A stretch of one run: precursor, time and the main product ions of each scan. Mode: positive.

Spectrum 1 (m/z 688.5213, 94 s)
peak	Ion m/z	Intensity
1	688.5204	1000
2	561.3981	240
3	665.4230	167
4	503.3069	153
5	133.0854	67
6	512.4157	60
7	177.1128	40
8	518.3235	33
9	671.4904	30
10	561.2972	27

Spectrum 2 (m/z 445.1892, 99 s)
peak	Ion m/z	Intensity
1	445.1911	1000
2	346.2734	548
3	389.1288	263
4	223.0508	139
5	333.0677	70
6	279.1148	62
7	335.1792	49
8	271.2089	44
9	215.1444	28
10	59.0623	25

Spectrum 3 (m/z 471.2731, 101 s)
peak	Ion m/z	Intensity
1	468.3900	1000
2	283.1756	754
3	451.3633	266
4	119.0850	122
5	177.1129	93
6	133.0858	79
7	429.3195	62
8	471.2678	41
9	239.1479	36

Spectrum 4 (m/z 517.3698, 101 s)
peak	Ion m/z	Intensity
1	510.3566	1000
2	184.0731	767
3	517.3698	667
4	468.3923	125
5	492.3485	52
6	283.1738	38
7	451.3645	32

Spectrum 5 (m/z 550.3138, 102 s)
peak	Ion m/z	Intensity
1	522.3564	1000
2	517.3680	622
3	510.3546	484
4	184.0728	479
5	550.3063	371
6	533.2900	343
7	119.0853	223
8	237.1639	101
9	504.3412	74
10	133.0633	61

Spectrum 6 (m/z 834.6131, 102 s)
peak	Ion m/z	Intensity
1	834.6166	1000
2	790.5923	857
3	702.5383	327
4	591.3582	132
5	635.3828	94
6	503.3055	48
7	133.0857	42
8	177.1101	42
9	556.4431	27

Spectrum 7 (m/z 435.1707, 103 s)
peak	Ion m/z	Intensity
1	239.1483	1000
2	424.3625	833
3	407.3355	603
4	435.1678	173
5	229.0027	103
6	133.0846	87
7	177.1122	68
8	407.2514	49
9	183.0414	49
10	195.1228	47

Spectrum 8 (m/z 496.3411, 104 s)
peak	Ion m/z	Intensity
1	435.1680	1000
2	229.0020	663
3	477.2133	533
4	183.0405	300
5	496.3368	292
6	165.0298	235
7	379.1040	151
8	424.3608	89
9	184.0730	72
10	407.3351	52

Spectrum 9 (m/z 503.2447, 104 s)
peak	Ion m/z	Intensity
1	499.1973	1000
2	457.1502	482
3	435.1702	148
4	477.2149	74
5	496.3445	71
6	229.0031	41
7	503.2444	38

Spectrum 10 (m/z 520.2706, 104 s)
peak	Ion m/z	Intensity
1	499.1968	1000
2	457.1469	437
3	503.2399	271
4	435.1691	155
5	477.2157	80
6	119.0860	78
7	496.3503	49
8	496.3300	45
9	249.1103	40
10	520.2636	33

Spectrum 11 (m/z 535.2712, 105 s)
peak	Ion m/z	Intensity
1	535.2690	1000
2	532.3353	474
3	59.0628	409
4	499.1974	258
5	473.2654	130
6	457.1526	108
7	503.2458	105
8	327.2913	60
9	435.1754	47
10	477.2198	46

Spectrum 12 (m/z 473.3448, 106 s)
peak	Ion m/z	Intensity
1	385.2912	1000
2	473.3437	483
3	363.3106	350
4	195.1216	244
5	59.0625	219
6	380.3377	176
7	301.1461	45

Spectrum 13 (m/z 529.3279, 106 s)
peak	Ion m/z	Intensity
1	457.1522	1000
2	435.1681	373
3	513.2128	333
4	473.3437	165
5	385.2932	149
6	513.4158	142
7	250.9835	120
8	473.2638	113
9	229.0021	108
10	491.2336	102

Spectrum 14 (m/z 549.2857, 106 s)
peak	Ion m/z	Intensity
1	549.2865	1000
2	457.1520	580
3	59.0624	387
4	513.2120	247
5	435.1689	210
6	473.3448	119
7	385.2935	90
8	529.1942	81
9	473.1289	80
10	473.2637	75

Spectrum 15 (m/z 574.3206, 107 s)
peak	Ion m/z	Intensity
1	549.2835	1000
2	457.1506	275
3	557.2896	267
4	119.0854	185
5	279.1579	183
6	513.2123	140
7	574.3179	127
8	435.1667	127
9	149.0220	95
10	205.0862	67

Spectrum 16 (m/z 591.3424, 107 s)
peak	Ion m/z	Intensity
1	549.2845	1000
2	591.3438	658
3	578.3398	649
4	557.2902	418
5	457.1549	299
6	578.4380	257
7	279.1599	236
8	574.3251	222
9	59.0629	150
10	435.1656	148

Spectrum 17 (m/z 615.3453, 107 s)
peak	Ion m/z	Intensity
1	415.2527	1000
2	416.2578	349
3	615.3477	308
4	133.0852	256
5	177.1111	166
6	597.4566	102
7	598.4594	74
8	371.2285	59
9	221.1379	56
10	89.0596	46

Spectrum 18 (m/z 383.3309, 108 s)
peak	Ion m/z	Intensity
1	341.2683	1000
2	383.3343	405
3	301.1417	190
4	341.0969	71
5	341.2183	54
6	317.2012	40
7	119.0870	38
8	299.1992	38
9	151.0989	36
10	341.3139	33

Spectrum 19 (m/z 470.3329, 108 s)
peak	Ion m/z	Intensity
1	341.2650	1000
2	383.3341	648
3	301.1403	289
4	341.0969	137
5	383.1787	108
6	299.1917	103
7	383.2088	70
8	319.2220	63
9	300.1968	53
10	175.1402	53

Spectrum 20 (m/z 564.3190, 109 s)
peak	Ion m/z	Intensity
1	492.3452	1000
2	552.3234	125
3	538.3471	65
4	184.0735	52
5	436.1710	49
6	433.2681	43
7	88.1115	39
8	119.0856	37
9	259.0145	34
10	547.2715	32

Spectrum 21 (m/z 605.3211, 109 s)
peak	Ion m/z	Intensity
1	301.1413	1000
2	492.3423	942
3	579.2988	728
4	579.1696	249
5	605.3261	172
6	564.3369	122
7	435.1651	89
8	552.3238	75
9	59.0621	72
10	549.1578	64

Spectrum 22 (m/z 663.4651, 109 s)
peak	Ion m/z	Intensity
1	663.4662	1000
2	492.3434	241
3	301.1422	215
4	579.2959	133
5	579.3402	58
6	605.4423	39
7	579.1659	32
8	435.1776	26
9	579.1920	25
10	436.1688	24

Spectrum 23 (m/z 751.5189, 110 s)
peak	Ion m/z	Intensity
1	746.5643	1000
2	547.3324	169
3	751.5168	150
4	663.4680	86

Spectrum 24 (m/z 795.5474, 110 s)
peak	Ion m/z	Intensity
1	746.5622	1000
2	751.5172	366
3	547.3322	167
4	663.4653	83
5	795.5465	78

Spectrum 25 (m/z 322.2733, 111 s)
peak	Ion m/z	Intensity
1	254.2485	1000
2	272.2587	861
3	322.2759	489
4	220.1221	375
5	235.1663	276
6	235.1459	252
7	205.1019	203
8	255.2311	131
9	272.1772	127
10	272.1480	79

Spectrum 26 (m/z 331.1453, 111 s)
peak	Ion m/z	Intensity
1	235.1478	1000
2	220.1242	629
3	254.2482	337
4	272.2590	308
5	322.2730	304
6	331.1462	97
7	205.1004	83
8	313.1379	75
9	149.0238	67
10	150.0273	50

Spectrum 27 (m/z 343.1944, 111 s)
peak	Ion m/z	Intensity
1	235.1482	1000
2	220.1248	755
3	343.1942	373
4	254.2474	216
5	322.2787	214
6	272.2591	147
7	331.2132	126
8	205.0989	89
9	331.1470	88
10	302.1523	53

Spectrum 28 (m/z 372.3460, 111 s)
peak	Ion m/z	Intensity
1	372.3491	1000
2	235.1476	922
3	283.2650	797
4	343.1974	698
5	220.1242	691
6	205.1223	310
7	133.0644	253
8	254.2488	238
9	322.2785	204
10	331.2115	160

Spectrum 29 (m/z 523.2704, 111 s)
peak	Ion m/z	Intensity
1	184.0736	1000
2	510.3567	817
3	492.3454	224
4	523.2707	142
5	59.0628	82
6	327.2914	79
7	124.9997	76

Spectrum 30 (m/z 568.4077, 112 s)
peak	Ion m/z	Intensity
1	510.3560	1000
2	184.0733	167
3	568.4096	100
4	492.3459	78
5	523.2704	49

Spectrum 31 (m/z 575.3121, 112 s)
peak	Ion m/z	Intensity
1	570.4595	1000
2	371.2291	419
3	575.3088	146
4	177.1121	64
5	133.0859	56
6	553.4318	55
7	510.3589	52
8	512.3636	46

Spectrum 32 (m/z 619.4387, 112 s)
peak	Ion m/z	Intensity
1	575.4139	1000
2	619.4401	963
3	570.4586	869
4	371.2266	267
5	575.3096	159
6	510.3578	50
7	553.4210	42
8	297.2399	32

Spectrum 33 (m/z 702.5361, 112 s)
peak	Ion m/z	Intensity
1	702.5367	1000
2	503.3073	179
3	619.4413	172
4	575.4149	82
5	570.4577	67
6	133.0860	46
7	177.1118	31
8	685.5088	23
9	371.2276	16
10	89.0609	13

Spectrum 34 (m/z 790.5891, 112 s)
peak	Ion m/z	Intensity
1	702.5380	1000
2	503.3064	209
3	790.5856	146
4	619.4421	58
5	133.0859	34

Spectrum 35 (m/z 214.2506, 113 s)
peak	Ion m/z	Intensity
1	214.2521	1000
2	197.1276	346
3	155.0818	307
4	127.0869	292
5	113.0332	197
6	57.0745	93
7	149.9746	91
8	113.0432	79
9	113.9469	26

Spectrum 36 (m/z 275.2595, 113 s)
peak	Ion m/z	Intensity
1	214.2535	1000
2	197.1385	202
3	155.0818	199
4	163.1126	143
5	149.9669	98
6	107.0720	83
7	172.1198	63
8	59.0624	49
9	214.1476	47
10	197.1197	45

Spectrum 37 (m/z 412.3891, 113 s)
peak	Ion m/z	Intensity
1	59.0636	1000
2	214.2513	690
3	257.2401	230
4	275.2727	198
5	395.2664	190
6	163.1142	163
7	197.1251	134
8	175.1287	127
9	149.9712	117
10	87.0463	115

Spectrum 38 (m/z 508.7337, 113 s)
peak	Ion m/z	Intensity
1	214.2512	1000
2	412.2871	768
3	395.2619	752
4	395.2892	679
5	197.1306	303
6	412.3239	219
7	412.1950	219
8	175.1344	214
9	275.2188	179
10	214.1607	178

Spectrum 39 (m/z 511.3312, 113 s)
peak	Ion m/z	Intensity
1	184.0730	1000
2	493.3478	569
3	185.0762	331
4	104.1079	204
5	105.1109	68
6	328.2924	67
7	509.7336	64
8	125.0000	56
9	86.0979	34

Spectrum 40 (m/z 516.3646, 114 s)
peak	Ion m/z	Intensity
1	511.3581	1000
2	184.0725	468
3	493.3451	179
4	516.3612	143
5	185.0753	134
6	457.2900	40
7	328.2914	34

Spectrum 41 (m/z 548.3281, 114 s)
peak	Ion m/z	Intensity
1	532.3375	1000
2	473.2634	826
3	531.2755	245
4	489.2360	172
5	119.0856	92
6	327.2899	85
7	104.1067	42

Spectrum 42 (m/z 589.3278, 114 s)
peak	Ion m/z	Intensity
1	548.3096	1000
2	589.3256	518
3	531.2727	195
4	532.3365	189
5	473.2656	154
6	489.2382	146
7	59.0625	78

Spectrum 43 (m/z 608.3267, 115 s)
peak	Ion m/z	Intensity
1	608.3219	1000
2	548.3078	394
3	589.3256	391
4	489.2290	74
5	532.3364	73
6	531.2720	72
7	492.2744	60
8	473.2615	50
9	463.2152	33
10	104.1076	23

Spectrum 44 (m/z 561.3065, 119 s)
peak	Ion m/z	Intensity
1	316.2832	1000
2	561.3046	992
3	256.2645	217
4	59.0633	151
5	299.2574	37

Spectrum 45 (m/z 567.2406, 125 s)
peak	Ion m/z	Intensity
1	487.3567	1000
2	509.1852	461
3	567.2392	335
4	453.1212	160
5	59.0622	118
6	223.0517	79
7	487.2320	54
8	397.0577	40

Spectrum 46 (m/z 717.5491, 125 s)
peak	Ion m/z	Intensity
1	717.5565	1000
2	487.3582	209
3	567.2413	161
4	504.3088	101
5	509.1867	100
6	503.3046	65
7	133.0849	56
8	453.1238	32
9	177.1115	29
10	700.5264	17

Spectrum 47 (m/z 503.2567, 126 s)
peak	Ion m/z	Intensity
1	482.4054	1000
2	283.1756	732
3	465.3763	272
4	177.1109	84
5	133.0852	73
6	503.2492	39
7	239.1493	38

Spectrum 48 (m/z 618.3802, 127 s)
peak	Ion m/z	Intensity
1	618.3790	1000
2	88.1127	198
3	589.3278	118
4	531.2747	14
5	596.2894	14
6	616.4139	9

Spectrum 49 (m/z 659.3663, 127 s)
peak	Ion m/z	Intensity
1	618.3787	1000
2	129.1012	171
3	627.3431	110
4	659.3725	81

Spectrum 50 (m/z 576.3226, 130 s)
peak	Ion m/z	Intensity
1	553.2577	1000
2	576.3248	527
3	531.2736	192
4	88.1129	139
5	119.0859	49

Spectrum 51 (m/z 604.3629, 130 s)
peak	Ion m/z	Intensity
1	576.3265	1000
2	553.2569	996
3	604.3623	499
4	531.2743	281
5	74.0979	110
6	397.2000	38
7	263.1313	33
8	411.1843	33
9	119.0850	32

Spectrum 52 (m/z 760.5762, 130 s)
peak	Ion m/z	Intensity
1	760.5797	1000
2	716.5549	707
3	547.3335	128
4	503.3075	128
5	632.3926	69
6	133.0855	52
7	177.1116	43
8	576.3281	26
9	553.2560	22

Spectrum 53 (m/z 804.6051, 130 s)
peak	Ion m/z	Intensity
1	760.5817	1000
2	804.6075	444
3	716.5543	385
4	547.3290	182
5	503.3058	48
6	133.0862	37
7	177.1114	34
8	591.3619	32
9	632.3979	32

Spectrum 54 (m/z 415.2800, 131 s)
peak	Ion m/z	Intensity
1	386.4001	1000
2	313.2045	139
3	415.2827	101
4	331.2155	72
5	119.0852	59
6	355.2167	40

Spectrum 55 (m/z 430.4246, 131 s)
peak	Ion m/z	Intensity
1	386.4001	1000
2	430.4266	712
3	313.2050	339
4	415.2781	214
5	331.2170	194
6	355.2217	46
7	415.2183	36
8	373.2269	32

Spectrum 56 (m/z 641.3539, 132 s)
peak	Ion m/z	Intensity
1	531.2747	1000
2	119.0854	413
3	263.1277	346
4	133.0650	134
5	397.2040	116
6	411.1790	77
7	548.3025	67
8	307.1217	43
9	135.0797	37
10	235.1492	35

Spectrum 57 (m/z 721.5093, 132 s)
peak	Ion m/z	Intensity
1	672.5277	1000
2	721.5089	507
3	459.2788	212
4	531.2742	56

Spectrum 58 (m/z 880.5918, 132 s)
peak	Ion m/z	Intensity
1	721.5109	1000
2	672.5275	800
3	531.2750	173
4	459.2814	146
5	548.3005	60

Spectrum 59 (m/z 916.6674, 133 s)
peak	Ion m/z	Intensity
1	386.4004	1000
2	721.5087	539
3	672.5256	418
4	916.6685	119
5	531.2778	115
6	459.2804	49
7	548.2990	48

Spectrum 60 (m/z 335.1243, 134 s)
peak	Ion m/z	Intensity
1	335.1276	1000
2	274.2686	460
3	151.0970	228
4	333.2858	189
5	333.2215	103
6	333.3169	96
7	333.1777	82
8	333.2437	68
9	274.2187	56
10	333.1501	55

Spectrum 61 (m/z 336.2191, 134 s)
peak	Ion m/z	Intensity
1	313.2034	1000
2	331.2144	623
3	274.2734	262
4	295.1944	133
5	151.0965	68
6	336.2175	57
7	333.2837	48
8	333.2444	45
9	149.0225	32
10	245.1485	31

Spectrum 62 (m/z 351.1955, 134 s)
peak	Ion m/z	Intensity
1	151.0962	1000
2	313.2041	784
3	331.2148	452
4	152.1001	443
5	334.3055	298
6	335.1228	173
7	89.0613	126
8	336.1298	117
9	133.0845	78
10	336.2265	68

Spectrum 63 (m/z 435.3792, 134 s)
peak	Ion m/z	Intensity
1	435.3770	1000
2	151.0963	748
3	59.0620	737
4	351.2306	719
5	313.2066	593
6	334.3031	542
7	351.3310	374
8	331.2157	369
9	152.0994	360
10	229.0035	275

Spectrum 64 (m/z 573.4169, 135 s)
peak	Ion m/z	Intensity
1	573.4169	1000
2	435.3790	250
3	435.1721	141
4	471.1986	100
5	313.2090	69
6	351.2351	67
7	334.3036	61
8	351.3337	56
9	229.0021	51
10	435.3075	44

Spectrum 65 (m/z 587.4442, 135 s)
peak	Ion m/z	Intensity
1	573.4139	1000
2	573.3511	147
3	435.3772	132
4	471.1945	98
5	573.2367	64
6	587.4481	61
7	435.1716	54
8	453.1885	43
9	59.0633	41
10	573.2729	38

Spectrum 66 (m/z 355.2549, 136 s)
peak	Ion m/z	Intensity
1	313.2048	1000
2	331.2140	583
3	295.1943	177

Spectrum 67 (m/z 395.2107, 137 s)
peak	Ion m/z	Intensity
1	355.2821	1000
2	313.2059	227
3	331.2146	131
4	378.3309	76
5	195.1224	44

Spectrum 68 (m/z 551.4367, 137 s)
peak	Ion m/z	Intensity
1	546.3539	1000
2	487.2781	403
3	551.4342	180
4	313.2041	170
5	534.2896	97
6	331.2150	81
7	119.0852	32

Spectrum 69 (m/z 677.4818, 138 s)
peak	Ion m/z	Intensity
1	677.4805	1000
2	546.3528	203
3	551.4304	148
4	313.2039	88
5	487.2805	70
6	534.2901	69
7	551.2405	67
8	331.2145	58
9	551.3224	22
10	557.4420	15

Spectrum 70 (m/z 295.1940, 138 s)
peak	Ion m/z	Intensity
1	295.1952	1000
2	133.0649	420
3	56.9682	345
4	71.9573	166
5	221.1185	153
6	149.0227	126
7	222.1208	123
8	189.1214	113
9	117.0646	89
10	123.1187	69

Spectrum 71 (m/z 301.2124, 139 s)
peak	Ion m/z	Intensity
1	301.2099	1000
2	295.1928	77

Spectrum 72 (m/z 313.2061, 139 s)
peak	Ion m/z	Intensity
1	301.1415	1000
2	301.2129	286
3	149.0223	118
4	313.2071	107
5	91.0546	96
6	205.0850	33

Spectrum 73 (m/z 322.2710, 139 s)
peak	Ion m/z	Intensity
1	301.1411	1000
2	301.2095	239
3	149.0222	161
4	313.2067	106
5	205.0887	43
6	313.2624	32

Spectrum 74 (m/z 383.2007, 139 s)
peak	Ion m/z	Intensity
1	383.2000	1000
2	301.1410	806
3	151.0964	606
4	333.3026	348
5	350.3197	257
6	301.2091	229
7	119.0854	214
8	322.2692	143
9	313.2030	93
10	147.1180	56

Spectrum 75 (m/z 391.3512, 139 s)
peak	Ion m/z	Intensity
1	149.0229	1000
2	383.1976	913
3	301.1415	569
4	383.3300	433
5	167.0333	171
6	333.3026	168
7	301.2096	163
8	151.0958	148
9	350.3217	108
10	322.2729	62

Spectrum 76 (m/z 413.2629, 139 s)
peak	Ion m/z	Intensity
1	149.0227	1000
2	383.1985	812
3	301.1412	451
4	383.3293	400
5	391.2821	305
6	333.2996	186
7	301.2102	172
8	167.0349	122
9	313.2116	99
10	391.3159	98

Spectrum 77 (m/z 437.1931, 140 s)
peak	Ion m/z	Intensity
1	437.1958	1000
2	383.1999	749
3	413.2697	745
4	149.0231	428
5	383.3306	410
6	301.1395	410
7	377.1955	336
8	313.2048	208
9	391.2888	176
10	331.2133	142

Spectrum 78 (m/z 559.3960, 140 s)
peak	Ion m/z	Intensity
1	437.1934	1000
2	383.1999	447
3	313.2046	394
4	377.1956	311
5	413.2613	197
6	301.1407	193
7	413.3184	191
8	383.3306	166
9	59.0635	157
10	437.2225	156

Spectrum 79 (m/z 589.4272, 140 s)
peak	Ion m/z	Intensity
1	584.4743	1000
2	589.4273	548
3	371.2282	385
4	59.0626	146
5	311.2555	65
6	177.1116	50
7	567.4486	47
8	133.0857	46

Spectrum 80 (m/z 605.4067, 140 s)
peak	Ion m/z	Intensity
1	589.4308	1000
2	584.4727	485
3	589.3296	436
4	605.4028	233
5	371.2291	108
6	311.2560	59

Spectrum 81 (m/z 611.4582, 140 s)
peak	Ion m/z	Intensity
1	589.4266	1000
2	589.3273	631
3	584.4742	446
4	605.4031	416
5	371.2288	89
6	311.2591	55

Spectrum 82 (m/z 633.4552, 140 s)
peak	Ion m/z	Intensity
1	589.4240	1000
2	633.4501	788
3	589.3282	640
4	605.3993	457
5	584.4717	450
6	371.2256	85
7	573.4125	56
8	524.3670	54
9	611.4605	51
10	567.4439	48

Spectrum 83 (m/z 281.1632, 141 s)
peak	Ion m/z	Intensity
1	149.0234	1000
2	151.0286	201
3	150.0264	192
4	121.0284	67
5	205.0858	38
6	279.1609	30

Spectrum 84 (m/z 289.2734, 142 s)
peak	Ion m/z	Intensity
1	149.0229	1000
2	151.0267	470
3	150.0262	406
4	207.0919	90
5	189.1240	86
6	281.1642	74
7	205.0911	65
8	279.1660	49
9	219.0604	33

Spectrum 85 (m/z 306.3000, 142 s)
peak	Ion m/z	Intensity
1	149.0228	1000
2	289.2642	646
3	107.0717	537
4	151.0285	491
5	150.0276	330
6	189.1275	224
7	89.0601	193
8	281.1669	134
9	207.0932	131
10	205.0851	110

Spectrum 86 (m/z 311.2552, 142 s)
peak	Ion m/z	Intensity
1	289.2615	1000
2	311.2571	812
3	149.0215	636
4	151.0291	308
5	189.1258	243
6	150.0253	191
7	281.1631	130
8	281.1930	125
9	306.1977	118
10	221.1222	116

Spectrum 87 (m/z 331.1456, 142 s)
peak	Ion m/z	Intensity
1	235.1483	1000
2	331.1444	897
3	311.2568	837
4	220.1249	813
5	289.2625	451
6	149.0224	285
7	150.0266	146
8	151.0286	144
9	311.1804	131
10	205.0995	123

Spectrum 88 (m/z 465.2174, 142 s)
peak	Ion m/z	Intensity
1	235.1470	1000
2	220.1243	920
3	331.1479	919
4	311.2564	298
5	289.2615	247
6	331.2055	178
7	223.1464	154
8	205.1033	132
9	251.1454	117
10	236.1230	116

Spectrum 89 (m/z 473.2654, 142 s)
peak	Ion m/z	Intensity
1	235.1465	1000
2	331.1468	851
3	220.1254	733
4	59.0619	555
5	473.2623	502
6	311.2586	272
7	289.2687	163
8	237.1622	138
9	223.1471	134
10	331.2150	133

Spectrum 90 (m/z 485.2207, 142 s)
peak	Ion m/z	Intensity
1	473.2633	1000
2	235.1478	951
3	331.1438	761
4	485.2240	549
5	220.1221	479
6	311.2526	253
7	429.1663	173
8	331.2061	162
9	429.1506	112
10	473.3593	108

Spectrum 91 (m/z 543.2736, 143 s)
peak	Ion m/z	Intensity
1	492.3459	1000
2	523.2835	187
3	59.0631	112
4	523.3559	108
5	330.2054	77
6	329.2081	57
7	543.2681	50
8	133.0845	49
9	433.2778	34

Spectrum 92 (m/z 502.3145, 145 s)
peak	Ion m/z	Intensity
1	496.4204	1000
2	283.1748	557
3	479.3934	160
4	177.1121	57
5	133.0864	44

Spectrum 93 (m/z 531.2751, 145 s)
peak	Ion m/z	Intensity
1	524.3705	1000
2	531.2729	508
3	119.0856	326
4	184.0732	142
5	133.0634	88
6	506.3626	85
7	397.1993	51
8	502.3797	44
9	263.1269	39
10	411.1776	38

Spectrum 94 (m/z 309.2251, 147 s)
peak	Ion m/z	Intensity
1	256.2632	1000
2	149.0228	340
3	235.1656	242
4	163.0715	87
5	220.1286	61
6	239.1192	45
7	205.0955	43
8	309.2294	32

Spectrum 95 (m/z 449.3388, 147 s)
peak	Ion m/z	Intensity
1	366.2612	1000
2	256.2660	978
3	59.0627	707
4	279.0974	347
5	235.1726	339
6	337.2742	303
7	449.3448	201
8	149.0206	171
9	366.2791	144
10	337.2051	140

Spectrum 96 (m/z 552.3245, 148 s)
peak	Ion m/z	Intensity
1	452.3931	1000
2	239.1475	568
3	435.3680	468
4	504.3058	387
5	552.3198	333
6	461.2653	250
7	88.1125	151
8	468.3919	93
9	468.3140	91
10	504.3760	69

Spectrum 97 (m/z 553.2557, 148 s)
peak	Ion m/z	Intensity
1	553.2551	1000
2	452.3935	294
3	239.1486	149
4	435.3677	130
5	504.3022	97
6	461.2614	48
7	504.3726	27
8	468.3856	25
9	341.3131	21
10	504.4042	20

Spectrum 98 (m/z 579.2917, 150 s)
peak	Ion m/z	Intensity
1	501.3753	1000
2	457.3483	311
3	301.1389	288
4	561.2880	112
5	561.3679	45
6	561.3902	34

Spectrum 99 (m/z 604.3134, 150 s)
peak	Ion m/z	Intensity
1	501.3745	1000
2	301.1416	409
3	457.3488	399
4	604.3150	323
5	561.2903	140
6	561.3911	109
7	579.2968	93
8	579.3547	45

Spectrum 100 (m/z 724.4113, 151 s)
peak	Ion m/z	Intensity
1	724.4120	1000
2	695.3614	336
3	88.1127	161
4	659.2885	46

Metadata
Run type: pooled QC
Project: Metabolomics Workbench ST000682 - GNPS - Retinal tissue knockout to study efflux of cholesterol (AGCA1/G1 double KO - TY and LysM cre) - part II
